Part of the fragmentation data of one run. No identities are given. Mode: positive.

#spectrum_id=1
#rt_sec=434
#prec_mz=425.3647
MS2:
423.3280|999
407.3072|173
391.2726|187
375.2266|166
352.2538|146
335.9968|236
284.2074|146
255.2415|146
193.1006|139
184.8814|215
159.1015|139
//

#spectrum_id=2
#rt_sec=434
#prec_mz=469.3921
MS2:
467.3399|366
466.2181|338
286.0371|436
278.0987|323
172.1094|999
116.0437|323
109.0894|422
91.0416|605
//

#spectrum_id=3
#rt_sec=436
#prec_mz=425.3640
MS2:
423.3235|999
422.3524|41
408.2952|34
407.2940|105
391.2524|23
387.1980|26
361.2169|28
337.2127|22
203.0395|20
194.0050|39
156.0926|32
//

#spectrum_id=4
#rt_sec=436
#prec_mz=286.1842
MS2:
286.1801|999
202.0849|148
201.0754|118
200.0661|113
189.0737|101
188.0639|203
186.0489|646
184.0674|87
176.0576|120
175.0561|636
174.0461|124
147.0584|197
130.0580|132
117.0503|79
//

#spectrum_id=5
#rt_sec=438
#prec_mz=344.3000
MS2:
344.2951|999
342.2332|32
330.2698|17
329.2677|152
328.2659|152
314.2467|76
256.9771|15
244.1709|40
230.1578|20
216.1347|16
202.0792|15
189.0750|14
188.0596|14
160.0930|18
//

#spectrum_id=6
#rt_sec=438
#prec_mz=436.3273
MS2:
433.3481|347
421.2949|319
420.2881|319
406.3069|305
394.3195|472
380.2615|999
325.1978|278
273.7653|333
260.1545|278
149.0861|264
149.0160|541
108.0803|291
95.0700|416
//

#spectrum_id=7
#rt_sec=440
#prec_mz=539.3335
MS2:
537.3975|48
516.2742|37
499.2806|74
498.2818|324
497.2811|999
442.2082|55
441.2212|102
385.1483|37
288.1896|53
287.1810|61
286.1793|121
258.1464|41
162.0516|38
107.0692|40
//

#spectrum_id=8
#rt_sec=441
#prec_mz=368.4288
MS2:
368.4237|565
366.3756|146
324.3494|43
285.2900|132
284.2968|999
227.0269|61
88.0624|36
//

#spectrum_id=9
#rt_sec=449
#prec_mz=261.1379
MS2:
189.0749|83
188.0596|83
186.0457|70
176.0672|96
175.0584|999
174.0389|74
172.0725|77
159.0623|157
158.0509|67
147.0615|288
146.0572|208
130.0588|99
//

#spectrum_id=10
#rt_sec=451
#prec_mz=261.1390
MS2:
245.1029|129
202.0849|98
188.0632|134
182.0948|196
178.0490|129
176.0642|500
175.0582|999
172.0611|134
162.0519|139
159.0634|227
147.0625|494
146.0593|175
108.0744|149
//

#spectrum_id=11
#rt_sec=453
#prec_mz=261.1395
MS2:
259.1499|240
248.1260|168
246.1219|184
228.1429|152
204.1065|272
203.1241|248
189.0676|216
188.0682|328
175.0599|999
159.0592|232
149.1261|168
147.0594|728
146.0555|168
119.0633|184
//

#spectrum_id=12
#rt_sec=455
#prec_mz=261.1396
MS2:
200.1000|103
190.0758|149
189.0645|128
188.0718|409
176.0605|231
175.0587|999
172.0770|103
161.0464|128
160.0691|111
159.0573|111
151.0307|140
147.0663|248
133.0421|111
93.0423|165
//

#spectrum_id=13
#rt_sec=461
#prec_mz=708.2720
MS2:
685.2456|69
670.2394|76
669.2336|370
668.2372|393
667.2375|999
654.2144|53
653.2015|61
652.2089|90
651.2042|146
433.1192|116
383.0806|170
333.0664|63
317.0339|120
299.0206|70
//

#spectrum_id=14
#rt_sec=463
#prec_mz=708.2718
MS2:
685.2553|77
670.2315|114
669.2307|305
668.2349|207
667.2354|999
651.2053|96
613.1675|74
477.1505|69
433.1201|122
385.0964|75
383.0818|154
333.0377|79
317.0403|64
315.0526|114
//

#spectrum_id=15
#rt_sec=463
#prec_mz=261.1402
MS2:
259.1592|88
202.0792|92
200.0907|96
188.0645|199
187.0557|115
176.0503|69
175.0575|999
174.0557|100
159.0704|100
147.0657|145
146.0571|482
//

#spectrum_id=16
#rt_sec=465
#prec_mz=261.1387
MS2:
259.1502|62
247.9729|68
190.0750|101
188.0640|151
176.0590|126
175.0562|999
174.0552|77
162.0504|135
159.0619|215
151.0300|68
148.0678|108
147.0559|197
146.0550|98
//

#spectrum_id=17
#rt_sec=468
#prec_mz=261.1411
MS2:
259.1783|88
248.1338|85
207.0750|131
199.0278|94
189.0715|131
188.0675|204
186.0531|106
176.0684|88
175.0583|999
147.0589|269
146.0504|147
130.0586|78
119.0691|75
118.0557|91
//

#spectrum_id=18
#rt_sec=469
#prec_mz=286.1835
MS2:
284.3041|219
203.0771|177
202.0829|105
189.0749|109
188.0659|301
187.0556|98
186.0485|999
176.0583|136
175.0554|988
170.0923|98
159.0703|105
148.0526|102
147.0559|121
146.0565|181
//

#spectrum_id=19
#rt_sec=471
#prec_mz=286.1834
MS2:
286.1794|999
240.1768|78
230.9614|78
202.0848|78
198.0852|89
189.0752|125
188.0630|247
187.0537|166
186.0518|619
175.0593|350
174.0521|125
172.0602|100
159.0545|83
146.0508|172
//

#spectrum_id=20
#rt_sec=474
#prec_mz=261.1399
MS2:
216.1064|124
207.0902|139
190.0848|139
189.0737|368
184.0778|99
175.0595|999
159.0654|343
147.0619|204
146.0510|144
130.0592|184
//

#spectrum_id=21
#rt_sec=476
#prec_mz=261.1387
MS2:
258.8403|196
188.0640|149
175.0603|999
174.0474|206
172.0767|196
159.0543|327
147.0616|355
146.0550|542
//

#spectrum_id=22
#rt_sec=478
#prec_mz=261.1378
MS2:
202.1530|150
189.0674|123
188.0738|294
186.0817|128
176.0638|513
175.0632|999
174.0904|182
159.0633|155
147.0664|112
//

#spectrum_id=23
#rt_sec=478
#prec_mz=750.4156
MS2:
712.3760|227
711.3958|549
710.3900|447
709.3854|999
693.3557|143
688.8936|75
677.2824|72
653.3192|95
493.2776|83
344.2411|78
257.1116|98
255.0614|89
209.1272|89
164.1603|95
//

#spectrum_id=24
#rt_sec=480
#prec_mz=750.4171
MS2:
712.3911|66
711.7825|49
711.3810|452
710.3771|456
709.3844|999
695.3431|104
694.3478|57
693.3621|106
632.4018|63
631.4323|51
599.3607|88
581.3038|51
512.2277|63
164.1358|125
//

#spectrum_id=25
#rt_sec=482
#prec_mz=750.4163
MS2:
712.3574|43
711.3756|561
710.3919|153
709.3785|999
693.3528|96
639.2745|66
491.5331|70
387.2495|73
362.1812|100
333.0714|113
312.1912|66
286.1888|70
164.1016|76
156.9464|90
//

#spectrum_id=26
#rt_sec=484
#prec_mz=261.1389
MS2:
248.1335|87
202.0877|84
188.0719|185
176.0715|102
175.0554|999
162.0462|116
148.0755|87
147.0920|84
146.0562|283
//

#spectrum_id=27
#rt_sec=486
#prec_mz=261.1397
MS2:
259.1261|84
231.1060|84
199.0097|104
188.0664|114
176.0626|258
175.0592|999
162.0586|77
159.0651|121
151.0222|70
147.0600|419
146.0580|178
133.0489|77
104.0361|107
//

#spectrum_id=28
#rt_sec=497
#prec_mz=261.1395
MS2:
259.1458|158
202.0885|97
198.1031|77
188.0685|117
187.0472|113
176.0601|166
175.0607|999
173.0817|101
162.0429|109
159.0625|89
147.0617|105
//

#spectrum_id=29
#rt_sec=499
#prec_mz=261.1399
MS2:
245.1106|148
188.0709|287
186.0540|105
176.0899|143
175.0579|999
159.0619|311
158.0613|153
148.0678|119
147.0591|468
146.0503|110
144.0618|177
133.0489|110
128.0454|134
//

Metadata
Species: Pseudomonas aeruginosa
Acquired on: microTOF LC
Preparation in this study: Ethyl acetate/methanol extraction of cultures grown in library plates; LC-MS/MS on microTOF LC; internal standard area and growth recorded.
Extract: ethyl acetate/methanol
Strain: PA14
Genotype: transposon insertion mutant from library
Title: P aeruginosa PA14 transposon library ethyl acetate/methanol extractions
